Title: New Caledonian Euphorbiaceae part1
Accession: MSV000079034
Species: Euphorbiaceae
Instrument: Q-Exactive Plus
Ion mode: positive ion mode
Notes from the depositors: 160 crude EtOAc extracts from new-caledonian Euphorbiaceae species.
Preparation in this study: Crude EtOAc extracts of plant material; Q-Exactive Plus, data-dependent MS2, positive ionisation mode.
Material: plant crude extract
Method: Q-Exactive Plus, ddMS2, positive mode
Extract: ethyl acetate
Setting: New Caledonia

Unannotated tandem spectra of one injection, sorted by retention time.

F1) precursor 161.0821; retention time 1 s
161.082 999
120.056 895
93.045 629
68.050 339
121.064 224
134.071 189
96.045 163
95.061 111
119.061 100
92.050 93

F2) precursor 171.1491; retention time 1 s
89.071 999
72.045 611
171.149 559
83.086 111
64.940 41

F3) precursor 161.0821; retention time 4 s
161.082 999
120.056 655
93.045 619
68.050 349
134.071 220
121.064 219
96.045 183
95.061 95
119.061 92
54.035 90

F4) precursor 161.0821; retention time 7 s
161.082 999
120.056 742
93.045 566
68.050 296
121.063 245
96.045 229
95.061 195
119.060 97
134.071 94
79.029 72

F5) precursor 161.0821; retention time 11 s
161.082 999
120.056 783
93.045 692
68.050 353
64.912 318
96.045 262
119.061 125
134.072 123
95.061 120
121.064 102

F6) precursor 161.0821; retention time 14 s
161.082 999
120.056 879
93.045 669
68.050 370
64.913 367
121.064 274
119.061 252
96.045 227
134.071 217
95.061 190

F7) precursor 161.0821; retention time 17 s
161.083 999
120.056 944
93.045 755
68.050 376
96.045 307
121.064 248
64.910 233
64.914 198
134.072 116
119.061 103

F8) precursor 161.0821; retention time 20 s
161.082 999
120.056 700
93.045 489
68.050 307
121.063 258
119.061 250
95.061 223
96.045 126
134.072 116
54.035 111

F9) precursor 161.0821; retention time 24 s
161.082 999
120.056 980
93.045 660
68.050 390
121.064 281
96.045 253
95.061 104
134.071 100
67.030 85
119.060 81

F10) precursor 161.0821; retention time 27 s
161.082 999
120.056 929
93.045 701
68.050 324
96.045 280
121.064 266
134.071 261
95.061 224
119.060 104
54.034 69

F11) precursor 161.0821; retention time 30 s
161.082 999
120.056 873
93.045 683
121.064 327
68.050 319
96.045 165
134.071 146
95.061 113
119.061 108
79.030 93

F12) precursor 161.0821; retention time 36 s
161.082 999
120.056 641
93.045 420
68.050 333
96.045 235
64.970 160
134.071 120
95.061 117
121.064 106
64.973 105

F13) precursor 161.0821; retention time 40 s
161.082 999
120.056 656
93.045 532
121.064 337
68.050 311
134.071 140
95.060 113
79.029 97
119.061 92
96.045 82

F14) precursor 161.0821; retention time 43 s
161.082 999
120.056 675
93.045 617
68.050 335
96.045 247
95.061 214
121.064 171
134.071 167
54.034 104
119.060 101

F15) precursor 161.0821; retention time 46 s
161.082 999
120.056 758
93.045 719
68.050 351
121.063 239
96.045 231
119.060 209
95.061 117
134.071 103
54.035 55

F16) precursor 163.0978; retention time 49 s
54.035 999
81.045 804
163.098 799
122.071 786
136.087 300
113.964 186
140.082 102
121.063 93
95.061 87
123.079 71

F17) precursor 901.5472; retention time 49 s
545.218 999
573.213 271
546.222 237
517.223 235
529.223 229
499.212 225
605.239 126
555.202 81
518.228 68
574.217 66

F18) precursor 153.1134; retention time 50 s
148.977 999
130.966 717
71.930 528
72.938 279
111.968 100
112.967 92
71.941 89
90.948 87
112.956 54
123.008 51

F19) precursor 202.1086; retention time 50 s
186.091 999
174.091 615
160.076 360
61.011 180
179.954 90
150.951 82
161.082 62
111.968 54
62.019 49
114.956 41

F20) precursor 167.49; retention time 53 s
134.920 999
79.022 525
152.930 327
78.014 279
157.011 266
61.011 243
150.951 166
90.948 161
116.909 151
62.991 151

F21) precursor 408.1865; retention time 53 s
137.060 999
211.096 439
179.071 185
147.044 91
138.063 38
85.029 34
79.022 31
151.076 29
212.100 28
357.015 22

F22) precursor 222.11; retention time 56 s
222.112 999
131.049 195
163.075 179
62.019 178
61.011 112
206.974 61
194.959 61
207.089 44
150.951 33
137.060 33

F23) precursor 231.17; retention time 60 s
114.092 999
131.118 212
213.160 122
85.980 102
214.144 63
115.095 56
55.055 52
101.060 49
83.050 26
96.081 22

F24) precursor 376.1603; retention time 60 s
147.044 999
179.070 559
85.029 421
167.070 375
135.044 246
119.049 228
137.060 227
149.060 222
97.029 179
127.039 79

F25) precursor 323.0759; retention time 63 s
139.039 999
153.018 122
151.039 117
127.039 114
155.033 87
263.941 79
228.928 67
140.042 66
246.938 65
245.932 47

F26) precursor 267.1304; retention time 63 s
153.100 999
267.131 523
91.058 329
73.047 196
208.091 186
144.947 149
239.146 129
177.054 97
62.019 94
166.044 93

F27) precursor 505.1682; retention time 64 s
505.167 999
175.036 894
343.114 174
185.042 81
176.040 74
309.094 57
221.050 41
277.962 35
273.107 35
442.998 35

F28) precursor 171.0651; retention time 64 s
111.044 999
139.039 359
171.065 197
89.071 84
72.045 63
83.050 57
112.048 53
65.039 34
93.034 28
155.034 28

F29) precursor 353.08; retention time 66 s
185.042 999
64.025 519
353.082 167
191.031 156
191.067 63
248.900 40
174.055 32
305.990 31

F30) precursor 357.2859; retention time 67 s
114.092 999
227.175 984
244.202 552
357.286 467
340.259 342
131.118 300
209.165 246
96.081 135
339.276 133
228.179 100

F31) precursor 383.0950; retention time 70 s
185.042 999
221.041 363
203.054 72
151.039 66
261.040 56
206.018 33
339.244 31
312.080 30

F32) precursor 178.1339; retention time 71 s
178.134 999
134.956 154
150.951 129
152.967 52
168.962 29
61.011 24
79.022 21
72.938 12
90.948 10
89.940 9

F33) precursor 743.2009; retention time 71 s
185.042 999
221.042 493
383.094 323
186.045 96
384.097 87
222.045 72
385.106 36
383.133 35

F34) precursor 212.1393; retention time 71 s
194.129 999
212.139 710
113.071 460
114.103 183
137.060 160
169.097 138
88.076 116
71.061 102
195.133 97
124.076 79

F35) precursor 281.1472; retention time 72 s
281.147 999
153.100 199
154.103 6
175.039 5

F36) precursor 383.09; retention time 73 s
220.071 999
221.078 838
185.042 538
221.042 101
222.082 55
189.052 55
234.989 51
353.034 31
363.752 30
306.136 28

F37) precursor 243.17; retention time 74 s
114.091 999
85.065 314
113.060 245
131.118 135
115.095 66
181.049 38
140.047 36
208.133 29
155.070 28
67.055 25

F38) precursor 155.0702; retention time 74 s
123.044 999
155.070 587
113.964 279
95.050 246
124.053 211
72.938 160
140.047 125
131.974 91
139.039 55
90.948 49

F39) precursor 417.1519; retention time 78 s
175.036 999
417.151 819
181.050 125
163.008 47
72.891 46

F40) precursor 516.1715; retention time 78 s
167.070 999
153.018 671
171.029 92
168.074 77
127.039 63
297.062 50
109.028 48
97.029 26
81.034 26

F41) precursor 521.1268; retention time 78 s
206.055 999
521.126 526
207.062 509
337.053 271
175.000 29
176.045 23
208.066 21

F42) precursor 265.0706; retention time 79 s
139.039 999
265.071 392
221.044 334
247.060 103
229.050 85
201.055 81
219.065 74
140.042 61
127.039 60
191.070 57

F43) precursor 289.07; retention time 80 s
123.044 999
139.039 336
163.039 330
205.050 75
151.039 71
153.018 62
102.092 50
187.039 45
159.044 27
124.047 24

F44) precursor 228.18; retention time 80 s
100.112 999
101.116 123
209.165 113
83.086 49
55.055 42
210.168 34

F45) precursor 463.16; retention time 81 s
205.047 999
266.076 163
463.156 114
206.051 65
267.082 29

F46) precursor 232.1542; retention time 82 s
114.091 999
214.144 270
132.102 196
55.055 54
115.095 53
101.060 51
96.081 48
115.076 37
69.070 35
215.147 30

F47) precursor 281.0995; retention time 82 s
206.055 999
281.100 633
207.059 96
235.141 96
200.200 28
90.891 26
149.024 22

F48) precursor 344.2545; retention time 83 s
114.092 999
227.175 338
131.118 185
244.202 140
228.159 134
326.244 133
327.225 118
89.060 76
96.081 58
115.095 41

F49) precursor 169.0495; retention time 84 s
169.049 999
141.055 639
151.039 322
109.029 201
126.031 116
134.920 96
155.034 85
127.039 73
123.044 63
81.070 55

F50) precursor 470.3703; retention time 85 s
114.091 999
227.175 915
470.370 556
357.286 510
244.202 485
209.165 481
340.258 418
322.249 378
453.344 263
131.118 205

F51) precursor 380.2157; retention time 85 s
266.184 999
380.215 367
267.187 115
64.006 37

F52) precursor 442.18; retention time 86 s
442.177 999
204.076 259
113.021 172
185.042 172
113.035 137
259.080 124
279.119 112
201.036 111
112.013 88
205.082 81

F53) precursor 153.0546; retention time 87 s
125.060 999
153.055 398
110.037 355
139.039 350
111.045 59
126.063 57
95.013 40
143.034 39
79.018 33
107.013 28

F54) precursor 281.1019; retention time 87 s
81.034 999
221.081 639
204.078 335
191.070 335
263.091 309
220.073 308
234.089 215
235.096 214
257.967 208
192.078 197

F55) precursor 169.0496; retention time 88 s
109.029 999
141.055 968
155.034 794
169.050 428
81.034 293
126.031 238
127.039 220
151.050 79
142.058 51
68.998 50

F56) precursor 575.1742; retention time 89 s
297.058 999
531.185 199
185.042 194
135.005 138
298.061 69
233.044 23
369.129 22

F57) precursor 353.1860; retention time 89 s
353.184 999
336.159 727
321.160 519
318.149 432
337.163 129
144.081 121
169.076 94
322.163 86
319.151 79
293.165 77

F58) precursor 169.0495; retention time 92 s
141.054 999
169.049 402
109.029 298
126.031 188
111.044 184
93.034 133
125.060 78
142.058 62
81.034 56
65.039 52

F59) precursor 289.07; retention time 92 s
123.044 999
139.039 379
163.039 354
187.039 77
205.050 72
102.092 55
151.039 52
124.046 48
62.061 40
184.170 40

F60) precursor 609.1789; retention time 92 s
205.047 999
267.084 473
609.179 350
365.083 162
266.077 108
220.035 48
206.051 40
517.127 40
137.060 35
268.088 27

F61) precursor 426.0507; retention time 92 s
246.992 999
343.998 936
237.956 514
223.977 472
241.987 278
314.995 267
174.968 189
316.000 150
265.003 146
247.995 129

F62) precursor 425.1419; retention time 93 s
425.141 999
246.993 339
343.997 309
237.956 146
223.976 104
314.995 96
265.002 71
241.987 66
174.969 60
394.230 23

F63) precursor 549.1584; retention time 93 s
549.158 999
237.073 173
175.037 114
335.073 69
207.064 27
459.129 25
348.288 20
151.039 20
200.808 18
411.108 17

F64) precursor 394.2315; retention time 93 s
394.231 999
266.184 286
267.187 26
377.204 14
376.221 9

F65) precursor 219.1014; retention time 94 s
189.091 999
174.067 439
201.091 420
219.101 408
159.080 267
131.086 260
157.065 186
141.070 154
129.070 149
169.064 139

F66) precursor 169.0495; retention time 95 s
141.055 999
169.050 422
109.029 331
155.034 249
126.031 153
111.044 142
93.034 73
125.060 69
134.920 62
81.034 58

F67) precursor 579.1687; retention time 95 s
579.169 999
360.965 408
237.073 262
175.036 224
365.086 121
220.035 64
224.948 60
489.134 58
181.050 53
221.042 34

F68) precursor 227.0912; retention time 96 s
181.049 999
73.029 440
140.047 391
155.070 367
209.081 146
123.044 103
182.053 75
55.019 43
156.074 32
114.092 30

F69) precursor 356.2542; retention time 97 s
114.091 999
208.133 196
227.175 124
85.065 123
131.118 104
113.060 91
96.081 68
244.202 51
190.122 48
115.095 39

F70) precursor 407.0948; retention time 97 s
245.042 999
407.095 130
230.018 125
246.045 88
185.042 75
65.021 24
349.184 23

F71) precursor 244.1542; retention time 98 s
114.091 999
85.065 703
113.060 463
132.102 172
115.095 55
86.069 31
114.064 26

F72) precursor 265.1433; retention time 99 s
175.075 999
135.080 808
119.086 579
159.117 579
95.049 478
175.112 476
159.080 475
147.080 460
187.111 456
161.096 439

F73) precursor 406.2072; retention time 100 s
245.042 999
230.019 84
181.086 76
263.053 43
322.896 38
137.060 38
185.042 37
293.067 36

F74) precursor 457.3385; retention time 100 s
114.091 999
227.175 425
228.159 197
244.202 181
439.328 173
340.259 147
131.118 132
96.081 100
440.313 96
357.285 88

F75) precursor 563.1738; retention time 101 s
250.081 999
563.174 633
251.089 497
219.062 488
335.074 250
397.187 63
190.024 63
235.058 53
180.039 53
124.841 53

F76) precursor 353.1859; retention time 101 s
353.186 999
335.175 347
310.143 308
321.159 227
336.182 65
322.163 48
303.149 42
185.107 40
114.091 40
311.147 38

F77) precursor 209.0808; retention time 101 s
191.070 999
163.075 562
192.074 101
203.938 91
149.023 81
194.021 69
163.039 63
148.052 59
164.079 48
181.049 44

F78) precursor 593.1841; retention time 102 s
593.184 999
250.081 936
251.088 501
219.063 482
205.047 321
365.085 223
220.034 132
192.003 95
337.054 71
235.057 66

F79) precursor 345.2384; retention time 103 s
114.092 999
228.159 554
327.228 225
245.186 155
137.060 146
132.102 146
227.175 88
96.081 72
229.163 45
115.095 43

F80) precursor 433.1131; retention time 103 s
153.018 999
89.060 311
245.081 298
217.086 256
133.086 72
154.021 56
153.054 53
191.070 40
151.039 39
189.091 38

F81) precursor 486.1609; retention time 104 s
153.018 999
163.039 407
137.060 331
123.044 200
181.050 89
85.029 82
297.059 80
171.029 74
139.039 71
147.044 71

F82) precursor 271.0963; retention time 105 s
183.080 999
211.075 944
165.070 916
193.063 270
155.085 255
271.096 241
119.049 227
153.070 223
91.055 207
181.064 203

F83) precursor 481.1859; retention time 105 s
137.060 999
265.086 187
297.112 145
138.063 59
285.112 56
221.060 40
161.060 35
253.085 35
266.090 35
267.101 33

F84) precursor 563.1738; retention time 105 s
563.173 999
205.047 878
344.968 398
359.993 256
251.088 236
189.053 137
335.074 107
250.081 97
220.071 92
181.049 89

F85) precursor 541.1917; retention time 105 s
181.049 999
541.188 165
137.060 102
175.076 67
182.053 65
175.037 60
355.063 54
185.081 53
163.076 43
155.070 42

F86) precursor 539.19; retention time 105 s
175.036 999
539.185 302
153.018 152
181.049 52
176.040 47
97.065 34
344.307 24
151.040 21
233.094 20

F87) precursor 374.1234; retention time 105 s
205.049 999
177.055 588
123.044 258
217.049 173
222.076 155
206.053 87
189.054 76
311.091 74
163.039 54
178.058 51

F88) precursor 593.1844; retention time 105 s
205.047 999
593.184 619
250.081 603
251.088 477
189.052 263
365.085 232
220.034 129
517.129 95
153.018 56
221.041 55

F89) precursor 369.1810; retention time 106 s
151.099 999
352.178 662
229.110 538
369.185 432
308.152 396
351.170 243
216.102 235
150.091 208
215.094 192
307.144 132

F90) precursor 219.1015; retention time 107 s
189.091 999
174.067 447
219.102 422
201.091 366
131.086 306
159.080 301
157.065 209
141.070 160
169.064 157
129.070 138

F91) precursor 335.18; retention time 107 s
335.175 999
215.128 101
303.149 41
275.154 26
216.131 25
221.108 13
181.049 6
137.060 6
304.151 6
97.101 6

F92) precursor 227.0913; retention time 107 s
177.055 999
121.065 764
181.086 435
149.060 320
140.047 145
155.070 102
178.058 93
93.070 88
97.065 65
159.055 61

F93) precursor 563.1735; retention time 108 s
205.047 999
563.171 502
251.089 409
250.081 210
203.052 175
335.074 133
487.121 103
206.051 75
189.052 60
190.024 54

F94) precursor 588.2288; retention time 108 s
181.049 999
63.924 357
137.059 295
211.096 109
155.070 52
153.018 47
325.092 42
81.034 35
182.051 32
168.118 28

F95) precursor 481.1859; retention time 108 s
137.060 999
265.086 189
297.112 162
285.112 89
138.063 46
266.090 41
153.018 39
237.091 35
221.060 32
161.060 31

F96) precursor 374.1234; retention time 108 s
205.049 999
177.055 608
123.044 310
217.049 178
222.076 159
206.053 97
311.091 81
189.054 68
201.055 66
229.050 53

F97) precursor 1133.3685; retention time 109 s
593.184 999
563.173 976
251.089 456
205.047 219
594.187 182
365.084 171
564.178 145
335.073 105
250.081 78
487.117 34

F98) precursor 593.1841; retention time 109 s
205.047 999
593.183 349
251.089 321
365.084 151
250.081 130
517.132 95
220.034 78
137.060 57
206.050 50

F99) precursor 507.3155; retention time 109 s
507.315 999
379.268 212
380.271 33
377.203 26
490.293 11
151.039 6
293.100 5

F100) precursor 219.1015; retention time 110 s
189.091 999
219.101 454
174.067 428
201.091 397
159.080 282
131.085 271
157.065 174
141.070 163
169.065 131
175.075 123

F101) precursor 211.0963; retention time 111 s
137.060 999
125.096 121
147.044 97
151.075 72
138.063 71
179.070 70
167.070 62
105.070 54
94.066 51
119.060 49

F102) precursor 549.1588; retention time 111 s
206.055 999
549.158 423
207.062 420
365.085 224
220.034 123
205.047 109
191.032 63
221.042 53
176.045 45
167.032 38

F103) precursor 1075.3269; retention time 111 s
549.158 999
365.084 232
207.063 176
550.161 152
206.055 146
366.088 22
220.034 21
519.147 20

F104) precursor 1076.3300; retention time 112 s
549.158 999
550.161 419
365.084 251
207.062 226
206.055 171
366.088 56
551.163 55
220.034 27
208.066 23
221.042 21

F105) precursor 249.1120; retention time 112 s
249.112 999
159.080 689
187.075 519
204.078 318
131.086 306
189.091 292
161.096 211
129.070 191
231.101 190
157.065 160

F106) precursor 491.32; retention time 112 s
491.320 999
181.049 135
63.891 27
182.053 10
207.065 10
193.086 7
85.029 6
215.069 5

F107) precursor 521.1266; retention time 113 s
521.127 999
63.924 846
206.055 576
207.061 314
191.032 252
192.039 230
192.003 210
185.081 88
153.018 88
336.080 86

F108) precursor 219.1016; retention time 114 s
189.091 999
174.067 455
219.101 434
201.091 402
159.080 289
131.085 276
157.065 177
141.070 149
169.064 139
129.070 132

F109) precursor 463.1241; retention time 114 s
153.018 999
275.091 215
247.096 169
446.262 62
154.021 54
232.072 48
221.080 45
63.888 43
293.101 38
244.072 33

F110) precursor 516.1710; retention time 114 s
185.081 999
153.054 590
153.018 398
186.083 188
154.059 134
125.060 98
171.028 54
170.056 46
109.029 41
169.049 37

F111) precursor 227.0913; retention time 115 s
167.070 999
178.062 778
166.062 285
209.081 268
139.075 238
181.086 231
114.092 145
152.047 136
195.065 136
168.074 100

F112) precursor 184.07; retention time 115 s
153.055 999
125.060 428
154.062 348
169.049 320
170.057 64
141.054 45
110.037 43
139.039 29
184.073 24

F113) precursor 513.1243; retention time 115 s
185.081 999
153.055 513
184.073 253
169.050 249
154.062 76
125.060 66
186.084 61
170.057 51
181.050 38
185.008 35

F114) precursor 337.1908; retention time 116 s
320.164 999
337.191 730
321.167 199
305.165 167
144.081 72
308.165 51
276.138 51
119.086 46
159.091 37
277.170 26

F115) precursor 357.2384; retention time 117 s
114.091 999
85.065 253
228.159 251
208.133 207
113.060 155
132.102 121
96.081 97
245.186 78
227.175 67
190.122 60

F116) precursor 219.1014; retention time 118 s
189.091 999
174.067 451
219.101 411
201.091 397
159.080 298
131.086 283
157.065 205
141.070 149
169.065 143
129.070 137

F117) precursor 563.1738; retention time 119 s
220.071 999
221.078 355
563.174 318
189.052 191
365.084 159
220.038 103
205.047 89
221.045 40
219.063 37
167.032 33

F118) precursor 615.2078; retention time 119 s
181.049 999
137.060 123
182.053 73
151.039 57
155.071 54
140.047 40
81.034 40
167.070 38
233.082 29
109.029 27
